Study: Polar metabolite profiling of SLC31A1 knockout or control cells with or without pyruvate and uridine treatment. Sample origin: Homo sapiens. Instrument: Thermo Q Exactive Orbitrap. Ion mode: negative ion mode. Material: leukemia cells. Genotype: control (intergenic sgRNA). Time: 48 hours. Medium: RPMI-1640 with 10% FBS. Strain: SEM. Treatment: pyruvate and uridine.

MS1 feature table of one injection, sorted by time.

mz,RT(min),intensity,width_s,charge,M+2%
153.991,7.75,1.1e5,12,-,-
258.023,7.75,9.2e4,11,-,-
230.986,7.75,8.7e4,5,-,-
448.079,7.75,8.6e4,12,-,-
248.046,7.75,8.5e4,6,-,-
351.038,7.75,8.5e4,12,-,-
205.035,7.75,8.3e4,17,-,-
421.080,7.75,8.3e4,15,-,-
439.091,7.75,7.8e4,7,-,-
169.051,7.75,7.5e4,6,-,-
71.014,7.78,4.8e5,6,-,-
349.014,7.78,2.8e5,12,1,-
311.062,7.78,2.2e5,27,-,-
162.968,7.78,2.2e5,13,-,-
283.067,7.78,2.2e5,18,-,-
170.010,7.78,1.3e5,63,-,-
372.079,7.78,9.0e4,18,-,-
309.048,7.78,8.2e4,8,-,-
413.095,7.78,7.8e4,7,-,-
139.040,7.78,7.7e4,6,-,-
339.057,7.78,7.4e4,8,-,-
247.094,7.78,7.3e4,6,-,-
365.073,7.80,1.3e5,41,-,-
244.023,7.80,9.2e4,4,-,-
319.078,7.80,7.5e4,6,-,-
291.053,7.83,1.5e6,5,1,-
366.073,7.83,7.9e5,7,-,-
446.991,7.83,6.2e5,7,1,-
515.035,7.83,4.1e5,6,1,-
167.021,7.83,3.2e5,10,-,-
290.057,7.83,2.7e5,9,-,-
267.072,7.83,2.7e5,8,-,-
266.998,7.83,2.3e5,10,-,-
153.031,7.83,2.1e5,67,-,-
247.063,7.83,1.9e5,6,-,-
189.021,7.83,1.8e5,10,-,-
127.021,7.83,1.5e5,7,-,-
275.022,7.83,1.4e5,4,-,-
359.083,7.83,1.3e5,10,-,-
156.002,7.83,1.2e5,10,-,-
447.077,7.83,1.2e5,18,-,-
381.067,7.83,1.1e5,9,-,-
322.999,7.83,1.0e5,9,-,-
459.100,7.83,1.0e5,21,-,-
397.063,7.83,9.1e4,15,-,-
231.032,7.83,8.7e4,10,-,-
383.084,7.83,8.5e4,6,-,-
344.979,7.83,7.5e4,4,-,-
378.014,7.83,7.3e4,6,-,-
269.030,7.83,7.2e4,9,-,-
373.062,7.85,1.7e5,19,-,-
349.039,7.85,1.3e6,11,1,-
201.052,7.85,7.3e5,12,-,-
365.013,7.85,2.2e5,7,-,-
212.057,7.85,2.1e5,13,-,-
353.036,7.85,1.7e5,9,-,-
365.084,7.85,1.4e5,7,-,-
128.983,7.85,1.2e5,12,-,-
229.083,7.85,8.0e4,4,-,-
457.084,7.85,6.9e4,4,-,-
517.048,7.87,7.5e4,6,-,-
117.019,7.88,9.9e5,70,-,-
219.051,7.88,9.3e5,19,-,-
211.001,7.88,3.3e5,9,-,-
220.984,7.88,2.5e5,4,-,-
124.988,7.88,2.3e5,28,-,-
199.805,7.88,1.7e5,6,-,-
394.008,7.88,1.6e5,7,-,-
285.025,7.88,1.1e5,4,-,-
246.061,7.88,9.3e4,4,-,-
245.078,7.88,8.3e4,9,-,-
487.040,7.90,3.5e5,7,1,-
341.019,7.90,1.2e6,10,1,2
185.009,7.90,1.1e6,16,-,-
263.058,7.90,1.0e6,9,1,-
154.999,7.90,6.8e5,12,-,-
338.078,7.90,5.9e5,9,-,-
133.014,7.90,4.2e5,31,-,-
197.808,7.90,4.1e5,10,-,-
369.085,7.90,3.6e5,9,1,-
418.996,7.90,3.0e5,9,1,-
371.029,7.90,3.0e5,6,-,-
293.069,7.90,1.8e5,12,-,-
198.986,7.90,1.8e5,7,-,-
325.059,7.90,1.3e5,6,-,-
489.055,7.90,1.3e5,3,-,-
350.976,7.90,1.2e5,6,-,-
321.046,7.93,8.9e5,19,-,-
162.970,7.93,5.3e5,9,-,-
354.068,7.93,4.6e5,8,-,-
249.042,7.93,4.2e5,9,-,-
459.045,7.93,3.0e5,9,-,-
361.078,7.93,2.9e5,13,-,-
189.004,7.93,2.8e5,21,-,-
331.088,7.93,2.6e5,4,-,-
250.029,7.93,1.8e5,4,-,-
229.035,7.93,1.8e5,6,-,-
102.976,7.93,1.7e5,13,-,-
441.089,7.93,1.7e5,19,-,-
355.035,7.93,1.7e5,4,-,-
289.056,7.93,1.4e5,7,-,-
325.024,7.93,1.4e5,6,-,-
351.056,7.93,1.4e5,9,-,-
359.063,7.93,1.4e5,4,-,-
304.039,7.93,1.2e5,3,-,-
467.084,7.93,1.1e5,10,-,-
346.086,7.93,1.1e5,4,-,-
318.987,7.93,1.1e5,6,-,-
317.994,7.93,1.0e5,9,-,-
258.034,7.93,1.0e5,4,-,-
343.035,7.95,1.7e5,7,1,-
71.014,7.95,1.1e6,10,-,-
189.041,7.95,3.8e5,10,-,-
449.075,7.95,2.2e5,6,-,-
295.013,7.95,2.0e5,9,-,-
247.027,7.95,1.5e5,4,-,-
317.051,7.95,1.4e5,4,-,-
405.087,7.95,1.1e5,7,-,-
313.023,7.97,1.4e6,7,1,-
357.068,7.97,2.3e5,7,-,-
391.001,7.97,1.3e5,7,-,-
316.991,7.98,8.3e5,10,-,-
381.079,7.98,1.9e5,4,-,-
487.093,7.98,1.5e5,6,-,-
272.089,7.98,1.5e5,4,-,-
341.075,7.98,1.4e5,9,-,-
431.051,7.98,1.4e5,7,-,-
229.986,7.98,1.3e5,6,-,-
357.030,7.98,1.1e5,3,-,-
279.079,8.00,1.2e5,7,-,-
578.951,8.00,7.6e4,12,-,-
226.012,8.00,8.5e5,27,-,-
210.983,8.00,6.5e5,27,-,-
273.073,8.00,4.3e5,7,1,-
228.009,8.00,3.1e5,6,-,-
101.004,8.00,2.4e5,10,-,-
417.067,8.00,1.9e5,4,-,-
351.094,8.00,1.6e5,18,-,-
333.083,8.00,1.4e5,45,-,-
292.087,8.00,1.3e5,10,-,-
460.046,8.00,1.0e5,3,-,-
421.080,8.00,1.0e5,4,-,-
311.062,8.02,1.2e6,11,1,-
441.035,8.02,1.3e5,7,-,-
118.051,8.03,1.1e6,18,-,-
149.045,8.03,5.1e5,13,-,-
230.067,8.03,4.1e5,10,-,-
158.993,8.03,3.5e5,6,-,-
343.052,8.03,2.6e5,10,-,-
326.073,8.03,1.9e5,9,-,-
315.057,8.03,1.8e5,7,-,-
321.064,8.03,1.3e5,9,-,-
297.047,8.03,1.2e5,4,-,-
237.062,8.03,1.2e5,4,-,-
214.996,8.05,1.1e6,9,-,-
154.015,8.05,8.9e5,115,-,-
305.016,8.05,3.6e5,6,-,-
86.001,8.05,3.3e5,12,-,-
384.050,8.05,2.7e5,7,-,-
144.002,8.05,2.7e5,9,-,-
371.047,8.05,2.7e5,9,-,-
331.029,8.05,2.2e5,15,-,-
437.104,8.05,2.2e5,4,-,-
403.556,8.05,1.8e5,12,-,-
380.092,8.05,1.4e5,4,-,-
220.984,8.05,1.3e5,4,-,-
247.994,8.05,1.3e5,4,-,-
394.069,8.05,1.2e5,4,-,-
116.007,8.08,7.7e5,7,-,-
196.986,8.08,3.6e5,6,-,-
218.031,8.08,2.9e5,61,-,-
200.020,8.08,2.1e5,7,-,-
366.055,8.08,1.8e5,4,-,-
379.033,8.08,1.7e5,9,-,-
102.020,8.08,1.7e5,6,-,-
315.034,8.08,1.4e5,4,-,-
383.047,8.10,1.4e6,9,-,-
134.988,8.10,5.6e5,18,-,-
345.028,8.10,5.0e5,8,1,-
390.036,8.10,4.6e5,6,-,-
183.007,8.10,4.6e5,7,-,-
112.988,8.10,4.5e5,21,-,-
364.058,8.10,3.9e5,8,-,-
395.064,8.10,3.5e5,8,-,-
379.069,8.10,3.4e5,6,-,-
216.994,8.10,2.5e5,6,-,-
403.061,8.10,2.3e5,9,-,-
405.029,8.10,1.9e5,6,-,-
367.089,8.10,1.5e5,18,-,-
378.998,8.10,1.4e5,4,-,-
351.038,8.12,3.5e5,15,-,-
313.020,8.12,2.2e5,9,-,-
365.054,8.13,1.4e6,10,-,-
362.041,8.13,1.2e6,7,-,-
317.032,8.13,8.7e5,14,-,-
338.045,8.13,7.1e5,9,-,-
288.041,8.13,5.8e5,10,-,-
323.043,8.13,4.8e5,16,-,-
178.992,8.13,3.4e5,43,-,-
323.079,8.13,3.1e5,13,-,-
299.022,8.13,2.9e5,7,-,-
141.019,8.13,2.7e5,37,-,-
339.057,8.13,2.6e5,3,-,-
322.048,8.13,2.3e5,16,-,-
222.992,8.13,2.3e5,4,-,-
469.030,8.13,1.9e5,16,-,-
249.042,8.13,1.9e5,8,-,-
497.025,8.13,1.7e5,4,-,-
387.057,8.13,1.7e5,4,-,-
262.057,8.13,1.7e5,8,-,-
389.053,8.13,1.7e5,4,-,-
375.999,8.13,1.7e5,15,-,-
515.088,8.13,1.6e5,6,-,-
418.995,8.13,1.5e5,4,-,-
435.057,8.13,1.5e5,3,-,-
469.083,8.13,1.4e5,4,-,-
381.031,8.13,1.4e5,4,-,-
349.059,8.13,1.2e5,17,-,-
160.025,8.15,1.4e6,15,-,-
336.058,8.15,9.9e5,12,-,-
140.983,8.15,6.3e5,16,-,-
334.058,8.15,4.7e5,12,-,-
358.040,8.15,2.7e5,9,1,-
319.048,8.15,2.6e5,15,-,-
348.057,8.15,1.8e5,31,-,-
245.078,8.15,1.7e5,7,-,-
316.036,8.15,1.6e5,18,-,-
293.088,8.15,1.4e5,4,-,-
323.009,8.15,1.3e5,4,-,-
404.044,8.15,1.1e5,13,-,-
291.009,8.15,1.1e5,4,-,-
373.078,8.18,6.9e5,24,-,-
145.030,8.18,3.2e5,6,-,-
362.053,8.18,2.2e5,9,-,-
339.046,8.18,2.1e5,11,-,-
189.041,8.18,2.1e5,13,-,-
356.056,8.18,1.5e5,4,-,-
506.981,8.18,1.4e5,10,-,-
353.073,8.18,1.4e5,4,-,-
333.063,8.18,1.3e5,12,-,-
377.035,8.18,1.3e5,13,-,-
269.029,8.18,1.2e5,3,-,-
235.046,8.20,6.8e5,13,-,-
201.041,8.20,5.6e5,39,-,-
353.054,8.20,4.2e5,18,-,-
147.021,8.20,3.7e5,15,-,-
234.062,8.20,3.6e5,4,-,-
72.993,8.20,3.6e5,15,-,-
285.025,8.20,3.4e5,24,-,-
133.014,8.20,2.9e5,27,-,-
73.029,8.20,2.5e5,9,-,-
192.040,8.20,2.4e5,7,-,-
292.068,8.20,2.3e5,16,-,-
114.020,8.20,2.2e5,22,-,-
563.950,8.20,1.6e5,17,-,-
326.072,8.20,1.4e5,7,-,-
419.063,8.20,1.2e5,4,-,-
495.079,8.20,1.1e5,11,-,-
305.033,8.20,1.0e5,7,-,-
297.047,8.20,9.6e4,4,-,-
362.993,8.20,9.6e4,13,-,-
135.072,8.23,4.0e5,16,-,-
148.994,8.23,2.8e5,36,-,-
166.015,8.23,2.5e5,30,-,-
253.057,8.23,2.5e5,19,-,-
380.064,8.23,1.2e5,3,-,-
239.004,8.23,1.1e5,14,-,-
377.053,8.23,1.0e5,4,-,-
333.027,8.23,8.9e4,4,-,-
318.035,8.23,8.6e4,12,-,-
378.074,8.23,7.8e4,13,-,-
380.051,8.23,7.8e4,3,-,-
305.052,8.24,1.1e6,13,-,-
381.049,8.24,2.0e5,18,-,-
139.985,8.25,1.5e6,15,-,-
175.044,8.25,2.2e5,14,-,-
127.999,8.25,2.0e5,31,-,-
229.035,8.25,2.0e5,5,-,-
363.093,8.25,1.7e5,21,-,-
86.025,8.25,1.6e5,28,-,-
202.036,8.25,1.5e5,6,-,-
374.081,8.25,1.5e5,13,-,-
126.020,8.25,1.3e5,14,-,-
423.079,8.25,1.2e5,19,-,-
144.988,8.25,1.2e5,9,-,-
318.066,8.25,1.1e5,12,-,-
361.058,8.25,1.0e5,5,-,-
273.061,8.25,1.0e5,5,-,-
258.062,8.25,9.9e4,5,-,-
561.971,8.25,9.8e4,5,-,-
281.471,8.25,9.4e4,5,-,-
351.056,8.25,8.8e4,5,-,-
363.075,8.25,8.3e4,5,-,-
397.079,8.25,8.2e4,5,-,-
433.062,8.25,7.6e4,31,-,-
546.958,8.25,6.9e4,12,-,-
360.094,8.25,6.9e4,9,-,-
151.004,8.28,1.2e6,15,-,-
320.063,8.28,3.5e5,18,-,-
122.025,8.28,3.1e5,45,-,-
122.991,8.28,1.6e5,14,-,-
222.992,8.28,1.3e5,15,-,-
350.042,8.28,1.1e5,13,-,-
375.076,8.28,9.0e4,9,-,-
237.092,8.28,8.5e4,5,-,-
266.999,8.28,6.9e4,5,-,-
100.040,8.30,4.1e5,16,-,-
123.009,8.30,2.7e5,24,-,-
144.997,8.30,2.3e5,12,-,-
226.018,8.30,2.2e5,21,-,-
116.035,8.30,2.2e5,31,-,-
136.040,8.30,2.2e5,30,-,-
279.072,8.30,2.0e5,7,-,-
120.999,8.30,1.7e5,19,-,-
173.046,8.30,1.3e5,18,-,-
198.986,8.30,1.3e5,15,-,-
111.020,8.30,1.2e5,9,-,-
202.973,8.30,1.2e5,6,-,-
309.082,8.30,9.7e4,8,-,-
263.088,8.30,9.0e4,12,-,-
165.019,8.33,2.9e5,17,-,-
153.031,8.33,2.4e5,12,-,-
155.035,8.33,2.2e5,21,-,-
159.030,8.33,2.0e5,19,-,-
166.999,8.33,1.8e5,12,-,-
307.032,8.33,1.4e5,16,-,-
350.055,8.33,1.2e5,6,-,-
361.041,8.33,8.3e4,12,-,-
321.028,8.33,8.2e4,12,-,-
594.103,8.33,8.1e4,5,-,-
467.083,8.33,7.9e4,18,-,-
564.954,8.33,7.8e4,5,-,-
315.056,8.33,7.7e4,5,-,-
233.155,8.33,7.2e4,6,-,-
349.022,8.33,7.0e4,5,-,-
201.052,8.35,3.4e5,15,-,-
193.008,8.35,2.2e5,24,-,-
135.038,8.35,2.0e5,11,-,-
140.035,8.35,1.5e5,8,-,-
421.080,8.35,1.1e5,8,-,-
227.202,8.35,6.9e4,8,-,-
325.042,8.37,1.1e5,13,-,-
257.981,8.38,9.5e5,6,-,-
152.989,8.38,5.2e5,36,-,-
135.024,8.38,4.7e5,5,-,-
351.074,8.38,1.9e5,22,-,-
148.022,8.38,1.9e5,15,-,-
372.023,8.38,1.9e5,16,-,-
308.981,8.38,1.8e5,3,-,-
259.985,8.38,1.6e5,6,-,-
319.031,8.38,1.4e5,5,-,-
145.051,8.38,1.4e5,10,-,-
199.991,8.38,1.4e5,24,-,-
593.100,8.38,1.3e5,19,-,-
426.937,8.38,1.2e5,5,-,-
229.986,8.38,1.1e5,5,-,-
409.043,8.38,7.4e4,6,-,-
231.062,8.40,4.9e5,12,1,-
144.966,8.40,4.9e5,9,-,-
112.988,8.40,4.6e5,6,-,-
110.025,8.40,2.9e5,12,-,-
264.073,8.40,2.5e5,17,-,-
142.015,8.40,1.9e5,27,-,-
93.034,8.40,1.7e5,9,-,-
215.033,8.40,1.2e5,22,-,-
275.013,8.40,1.1e5,9,-,-
280.029,8.40,1.1e5,9,-,-
114.056,8.40,9.1e4,6,-,-
230.986,8.40,7.2e4,8,-,-
371.020,8.43,1.1e6,15,-,-
237.062,8.43,7.7e5,28,1,-
369.085,8.43,4.1e5,13,-,-
255.992,8.43,3.5e5,10,-,-
179.020,8.43,1.9e5,24,-,-
98.025,8.43,1.7e5,34,-,-
411.097,8.43,1.2e5,22,-,-
293.069,8.43,1.1e5,14,-,-
244.023,8.43,9.3e4,6,-,-
387.057,8.43,8.8e4,4,-,-
251.077,8.43,8.7e4,4,-,-
238.979,8.43,8.2e4,21,-,-
565.125,8.43,7.9e4,6,-,-
354.057,8.43,7.5e4,4,-,-
395.065,8.43,7.0e4,3,-,-
336.063,8.45,9.1e5,18,-,-
366.057,8.45,2.8e5,18,-,-
125.024,8.45,4.1e5,30,-,-
402.014,8.45,2.8e5,7,1,-
212.002,8.45,2.7e5,24,-,-
233.067,8.45,1.8e5,6,-,-
215.056,8.45,1.7e5,16,-,-
116.983,8.45,1.6e5,15,-,-
303.466,8.45,1.6e5,6,-,-
196.055,8.45,1.6e5,12,-,-
365.072,8.45,9.4e4,6,-,-
384.068,8.45,7.4e4,4,-,-
168.012,8.48,1.2e6,13,-,-
145.009,8.48,1.1e6,12,-,-
123.061,8.48,2.5e5,15,-,-
219.175,8.48,1.9e5,7,-,-
